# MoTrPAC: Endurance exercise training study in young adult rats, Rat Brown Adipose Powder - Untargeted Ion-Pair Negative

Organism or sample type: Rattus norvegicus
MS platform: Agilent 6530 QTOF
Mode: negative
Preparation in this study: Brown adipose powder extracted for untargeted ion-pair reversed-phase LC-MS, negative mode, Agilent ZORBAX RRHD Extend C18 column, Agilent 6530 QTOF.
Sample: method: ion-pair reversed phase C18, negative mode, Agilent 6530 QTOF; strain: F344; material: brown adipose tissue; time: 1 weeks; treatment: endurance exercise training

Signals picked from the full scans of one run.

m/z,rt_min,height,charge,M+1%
217.003,6.58,2.2e4,1,9
265.043,6.60,2.2e4,-,-
96.970,6.63,1.9e4,-,-
361.072,6.63,1.3e4,1,16
203.083,6.65,4.2e4,1,13
285.086,6.65,1.3e4,-,-
116.929,6.66,2.7e4,-,-
130.945,6.66,1.4e4,-,-
249.056,6.66,1.3e4,-,-
141.017,6.66,1.2e4,-,-
253.010,6.71,1.7e4,-,-
350.979,6.71,1.6e4,-,-
558.999,6.73,2.3e4,1,10
462.978,6.73,2.2e4,1,10
386.985,6.73,1.8e4,1,10
431.037,6.73,1.3e4,1,15
731.013,6.74,2.9e4,1,16
398.941,6.74,1.2e4,-,-
634.993,6.74,1.2e4,-,-
286.949,6.74,1.2e4,-,-
343.022,6.76,8.8e5,1,8
171.007,6.76,4.4e5,1,4
537.017,6.76,1.4e5,1,11
365.003,6.76,1.1e5,1,8
709.031,6.76,7.4e4,1,15
78.960,6.76,5.6e4,-,-
903.027,6.76,4.2e4,1,18
515.035,6.76,3.0e4,-,-
1091.006,6.76,2.2e4,1,33
270.932,6.76,2.1e4,-,-
897.010,6.76,2.0e4,1,19
1097.023,6.76,1.9e4,1,23
552.984,6.76,1.8e4,-,-
440.990,6.76,1.8e4,-,-
472.064,6.76,1.7e4,1,18
724.997,6.76,1.5e4,1,15
918.994,6.76,1.3e4,1,19
570.955,6.76,1.1e4,1,15
330.975,6.81,1.6e4,-,-
485.015,6.81,1.3e4,1,13
491.032,6.81,1.2e4,-,-
297.036,6.83,5.1e4,1,10
103.041,6.83,2.5e4,-,-
229.070,6.83,1.7e4,-,-
417.048,6.83,1.7e4,-,-
423.064,6.83,1.6e4,-,-
672.084,6.84,2.4e4,-,-
478.090,6.88,2.0e5,1,16
500.072,6.88,5.5e4,1,19
448.070,6.88,1.5e4,-,-
823.122,6.88,1.3e4,1,34
306.077,6.89,1.6e6,1,13
635.143,6.89,3.5e5,1,27
613.161,6.89,3.1e5,1,25
807.155,6.89,5.0e4,1,33
272.089,6.89,4.5e4,1,12
964.207,6.89,3.9e4,1,40
607.132,6.89,3.0e4,1,28
958.190,6.89,3.0e4,1,41
388.001,6.89,2.9e4,1,15
386.003,6.89,2.7e4,-,-
80.917,6.89,2.4e4,-,-
669.080,6.89,2.0e4,1,30
78.919,6.89,1.9e4,-,-
1037.195,6.89,1.8e4,1,42
829.137,6.89,1.7e4,1,31
361.996,6.89,1.2e4,1,19
976.163,6.89,1.1e4,1,41
1136.219,6.89,1.1e4,1,46
980.017,6.91,3.6e5,1,23
982.992,6.91,9.9e4,1,20
651.108,6.91,4.2e4,1,29
657.124,6.91,3.3e4,1,27
999.921,6.91,3.2e4,-,-
1001.919,6.91,3.1e4,-,-
325.991,6.91,2.9e4,1,23
1051.947,6.91,2.6e4,1,37
730.113,6.91,2.2e4,1,35
955.972,6.91,2.2e4,-,-
1037.932,6.91,1.7e4,1,33
733.118,6.91,1.6e4,-,-
476.075,6.91,1.3e4,-,-
328.059,6.93,1.1e5,1,14
406.002,6.93,5.6e4,1,25
473.102,6.93,5.2e4,1,20
404.047,6.93,3.8e4,1,17
166.018,6.93,3.1e4,-,-
673.089,6.93,1.8e4,-,-
391.054,6.93,1.1e4,-,-
426.033,6.94,2.4e4,1,16
350.040,6.94,1.5e4,-,-
410.061,6.94,1.4e4,1,17
486.047,6.94,1.2e4,1,21
522.053,6.94,1.2e4,-,-
300.049,6.96,1.7e4,-,-
440.051,6.96,1.3e4,1,17
423.027,6.96,1.2e4,1,18
116.929,7.04,1.8e4,-,-
61.989,7.06,1.3e4,-,-
381.009,7.08,1.4e4,1,17
141.017,7.09,1.5e4,-,-
146.966,7.11,1.9e4,-,-
299.006,7.11,1.5e4,-,-
422.999,7.11,1.2e4,1,16
217.003,7.13,3.0e4,-,-
130.945,7.13,1.5e4,-,-
234.976,7.13,1.2e4,1,10
834.115,7.18,1.8e4,1,32
601.078,7.19,2.3e4,2,39
932.633,7.19,2.3e4,2,82
662.103,7.21,1.2e6,1,27
540.055,7.21,7.2e5,1,20
993.657,7.21,2.5e5,2,80
662.604,7.21,6.6e4,-,-
760.077,7.24,6.9e4,1,29
1004.647,7.24,3.2e4,2,77
725.097,7.24,2.8e4,1,29
762.030,7.24,2.1e4,1,40
562.036,7.24,1.8e4,1,23
612.069,7.24,1.5e4,2,43
744.104,7.26,4.9e4,1,29
684.083,7.26,3.9e4,1,29
644.039,7.26,1.4e4,1,24
747.079,7.26,1.3e4,1,27
1015.639,7.26,1.1e4,2,63
985.153,7.31,2.3e4,1,39
146.967,7.33,3.6e4,-,-
61.989,7.33,1.7e4,-,-
1007.136,7.33,1.6e4,1,38
322.045,7.34,6.9e4,1,12
404.048,7.34,1.1e4,1,15
423.000,7.39,1.5e4,-,-
217.004,7.41,3.9e4,-,-
116.929,7.41,1.7e4,-,-
340.996,7.41,1.1e4,-,-
381.010,7.43,2.0e4,-,-
234.977,7.43,1.5e4,1,12
505.001,7.44,1.2e4,-,-
229.012,7.53,2.6e4,1,7
355.006,7.53,1.2e4,-,-
481.005,7.53,1.2e4,-,-
350.110,7.54,1.5e4,1,16
311.015,7.54,1.2e4,1,8
59.015,7.64,1.2e4,-,-
141.018,7.66,2.1e4,1,7
299.007,7.66,1.9e4,-,-
214.182,7.68,1.7e4,1,16
130.945,7.71,2.1e4,-,-
303.033,7.73,2.9e4,1,10
325.015,7.73,2.3e4,1,14
259.023,7.78,1.2e4,1,10
493.027,7.88,4.6e4,1,15
323.029,7.89,4.4e5,1,12
647.065,7.89,2.9e5,1,24
971.101,7.89,4.8e4,1,34
345.011,7.89,4.1e4,1,14
993.083,7.89,2.8e4,1,28
422.955,7.89,1.8e4,-,-
421.000,7.89,1.5e4,1,16
405.032,7.89,1.5e4,1,16
1015.063,7.89,1.4e4,1,31
408.006,7.91,6.5e4,1,12
669.047,7.91,4.4e4,1,19
671.029,7.99,2.1e4,1,27
982.923,7.99,1.1e4,-,-
686.039,8.01,2.2e4,1,25
347.016,8.03,1.8e5,1,13
695.038,8.03,4.6e4,1,25
1095.061,8.03,2.6e4,-,-
446.997,8.03,2.2e4,-,-
1058.070,8.03,2.2e4,1,35
348.062,8.03,2.1e4,-,-
732.028,8.03,2.1e4,1,23
1074.084,8.03,1.8e4,1,35
1080.050,8.03,1.1e4,-,-
431.987,8.03,1.1e4,-,-
146.966,8.23,1.5e4,-,-
61.989,8.36,2.6e4,-,-
335.065,8.44,1.8e4,1,13
431.034,8.52,7.7e4,1,16
409.051,8.52,6.4e4,1,15
428.059,8.52,6.1e4,-,-
1084.145,8.52,2.7e4,1,42
708.138,8.52,2.0e4,-,-
1078.133,8.52,1.4e4,1,45
693.119,8.54,2.1e6,1,26
346.056,8.54,1.9e6,1,13
1040.183,8.54,7.4e5,1,43
565.167,8.54,1.8e5,1,23
1062.163,8.54,1.3e5,1,39
715.101,8.54,1.0e5,1,28
445.981,8.54,8.4e4,1,23
587.148,8.54,2.1e4,1,24
218.103,8.56,6.2e4,1,9
437.214,8.56,3.2e4,1,21
318.029,8.56,2.4e4,1,19
444.029,8.56,1.3e4,1,18
281.099,8.57,2.7e4,1,11
303.081,8.57,1.4e4,1,21
980.016,8.59,2.3e5,1,22
1051.946,8.59,2.0e4,1,31
800.078,8.59,1.4e4,1,28
982.991,8.61,4.4e5,1,20
309.113,8.64,7.0e4,1,13
656.176,8.64,1.2e4,1,26
146.966,8.94,1.6e4,-,-
633.127,9.04,1.4e5,1,25
958.208,9.04,1.8e4,1,44
649.094,9.04,1.5e4,1,29
611.146,9.06,1.9e6,1,27
711.071,9.06,1.1e4,1,36
655.109,9.11,2.1e4,1,29
554.124,9.12,6.1e4,1,24
661.128,9.12,1.2e4,1,31
257.028,9.17,1.5e4,-,-
304.061,9.22,1.1e4,1,13
341.085,9.24,1.5e4,1,16
629.134,9.24,1.2e4,1,28
421.064,9.26,1.3e4,1,12
399.046,9.27,2.3e4,1,13
613.141,9.32,2.4e5,1,25
698.118,9.32,3.1e4,1,24
604.070,9.36,5.7e4,1,19
565.048,9.37,3.1e5,1,18
587.030,9.37,3.5e4,1,18
1131.101,9.37,1.2e4,1,37
1194.110,9.39,3.2e4,1,36
606.075,9.41,1.7e6,1,20
1172.128,9.41,6.0e4,1,37
628.057,9.42,1.3e5,1,20
691.052,9.42,1.4e4,1,23
713.034,9.44,2.4e4,1,27
535.038,9.46,2.3e4,1,16
146.966,9.51,1.7e4,-,-
588.075,9.56,5.8e4,1,23
618.086,9.59,4.8e4,1,23
558.066,9.66,7.7e5,1,21
1117.136,9.66,9.3e4,1,39
1139.118,9.66,6.8e4,1,35
643.043,9.66,5.6e4,1,21
580.047,9.66,4.6e4,1,19
1161.100,9.66,2.7e4,1,39
665.026,9.66,2.1e4,1,18
590.091,9.69,2.0e4,1,25
788.068,9.69,1.1e4,1,33
442.018,9.72,1.3e4,1,16
402.997,9.74,2.1e4,1,11
742.069,9.79,1.6e5,1,27
620.021,9.79,1.6e4,1,23
827.046,9.79,1.4e4,1,24
442.068,9.79,1.3e4,1,16
764.053,9.79,1.1e4,-,-
457.016,9.79,1.1e4,1,18
357.091,9.81,1.1e5,1,16
862.019,9.81,1.2e4,1,25
840.037,9.82,4.8e4,1,28
455.058,9.82,2.8e4,1,15
882.036,9.84,1.4e4,1,26
96.961,9.84,1.3e4,-,-
762.086,9.86,5.7e4,1,27
784.068,9.86,4.4e4,1,29
664.119,9.87,1.5e6,1,26
686.101,9.89,8.6e4,1,30
572.081,9.92,2.2e5,1,20
1091.148,9.92,7.2e4,1,40
1113.129,9.92,3.4e4,1,42
542.070,9.92,2.2e4,1,17
426.023,9.94,2.9e5,1,14
853.052,9.94,6.1e4,1,26
511.000,9.94,3.4e4,1,15
999.110,9.94,2.7e4,1,32
875.033,9.94,2.5e4,1,30
448.005,9.94,1.6e4,1,16
1021.091,9.94,1.2e4,1,39
657.058,9.94,1.1e4,1,26
532.982,9.95,1.2e4,1,18
662.157,10.07,1.2e5,1,26
684.138,10.07,2.0e4,1,26
916.211,10.10,1.4e4,1,42
493.107,10.10,1.2e4,1,28
942.247,10.19,1.6e4,1,42
455.097,10.20,1.1e4,1,27
982.992,10.37,4.8e5,1,21
980.017,10.37,2.3e5,1,22
408.130,10.55,2.4e5,1,22
345.135,10.55,1.0e5,1,23
691.276,10.55,8.2e4,1,39
61.989,10.55,4.0e4,-,-
445.060,10.55,3.8e4,1,30
430.112,10.55,3.3e4,1,22
427.138,10.55,1.3e4,1,26
515.089,10.55,1.3e4,1,26
713.258,10.55,1.3e4,1,50
146.966,10.57,2.5e4,-,-
443.125,10.62,1.3e4,1,24
579.027,10.64,2.7e5,1,18
601.008,10.64,6.5e4,1,20
622.990,10.64,2.5e4,1,16
707.968,10.64,2.2e4,1,19
685.985,10.64,1.8e4,1,17
1181.039,10.64,1.7e4,1,38
792.945,10.64,1.3e4,-,-
686.141,10.69,2.1e5,1,27
708.123,10.69,2.3e4,1,24
771.118,10.69,1.7e4,1,30
793.099,10.69,1.4e4,1,36
784.151,10.74,6.3e5,1,35
991.210,10.74,1.0e5,1,36
806.132,10.74,7.4e4,1,34
1013.191,10.74,2.3e4,1,46
869.127,10.75,2.7e4,1,35
891.109,10.75,2.3e4,1,37
612.948,10.89,1.1e4,1,18
505.989,10.90,7.9e4,1,13
744.085,10.90,3.6e4,1,27
728.153,10.90,2.4e4,1,30
527.971,10.90,2.2e4,1,14
885.111,10.95,1.1e4,1,53
652.046,10.99,1.2e4,1,21
146.966,11.07,1.8e4,-,-
130.944,11.22,3.7e4,1,12
132.924,11.22,1.5e4,-,-
800.144,11.22,1.1e4,1,33
124.984,11.25,2.3e5,-,-
61.989,11.27,7.6e5,-,-
326.193,11.27,3.3e5,1,15
1124.085,11.29,1.6e4,1,47
1071.174,11.30,3.8e5,1,40
1082.166,11.30,1.7e4,2,67
1093.155,11.32,1.1e5,1,44
535.084,11.32,6.2e4,2,37
1115.137,11.32,4.2e4,1,42
1137.120,11.32,1.8e4,1,49
59.014,11.35,1.1e4,-,-
766.104,11.39,1.4e6,1,27
788.085,11.39,2.1e5,1,27
810.067,11.39,3.0e4,1,28
873.061,11.40,3.2e4,1,30
895.043,11.42,2.5e4,1,29
980.016,11.43,2.0e4,1,27
808.116,11.50,1.9e5,1,28
830.098,11.50,4.5e4,1,34
852.084,11.50,1.2e4,1,28
372.214,11.53,1.4e4,1,22
366.265,11.53,1.2e4,1,20
212.979,11.68,1.4e4,-,-
201.023,11.78,1.5e4,1,8
402.297,11.83,2.6e4,1,24
399.323,11.83,2.1e4,1,27
982.992,12.10,4.0e5,1,20
980.017,12.10,1.7e5,1,23
217.004,12.15,1.6e4,1,7
225.927,12.17,2.5e4,-,-
836.150,12.17,1.9e4,1,34
356.171,13.18,2.6e4,1,25
293.176,13.18,2.0e4,1,21
514.284,13.46,3.1e4,1,31
473.218,13.48,1.7e5,1,29
59.014,13.48,3.6e4,-,-
558.328,13.48,2.0e4,1,29
447.133,13.60,1.4e4,-,-
543.336,13.65,1.9e4,-,-
448.173,13.65,1.9e4,-,-
277.181,13.70,5.7e4,1,20
911.763,13.70,1.2e4,-,-
542.334,13.78,9.3e5,1,32
539.359,13.78,5.3e5,1,35
1019.702,13.78,1.4e4,1,62
982.991,13.80,4.7e5,1,20
980.016,13.80,1.9e5,1,23
146.966,13.80,3.0e4,-,-
401.899,13.80,1.2e4,-,-
486.876,13.83,1.3e4,-,-
656.831,13.86,1.4e4,-,-
287.122,13.90,1.2e4,-,-
59.015,13.91,2.1e4,-,-
367.213,13.91,1.9e4,1,18
571.853,14.03,1.4e4,-,-
996.740,14.05,1.2e4,-,-
826.786,14.05,1.2e4,-,-
326.181,14.10,9.8e4,-,-
911.731,14.13,1.2e4,-,-
571.833,14.15,1.5e4,-,-
741.774,14.18,1.5e4,-,-
470.244,14.20,1.8e4,1,32
656.806,14.20,1.4e4,-,-
826.756,14.20,1.3e4,-,-
996.704,14.20,1.1e4,-,-
982.943,14.21,2.0e4,-,-
826.748,14.21,1.4e4,-,-
501.276,14.23,3.1e4,1,20
741.781,14.25,1.3e4,-,-
911.722,14.26,1.1e4,-,-
486.858,14.31,1.2e4,-,-
401.882,14.33,1.2e4,-,-
265.137,14.40,1.6e5,1,15
529.331,14.40,2.3e4,1,28
350.111,14.40,1.3e4,1,20
130.941,14.41,1.1e4,-,-
297.142,14.48,3.3e5,1,18
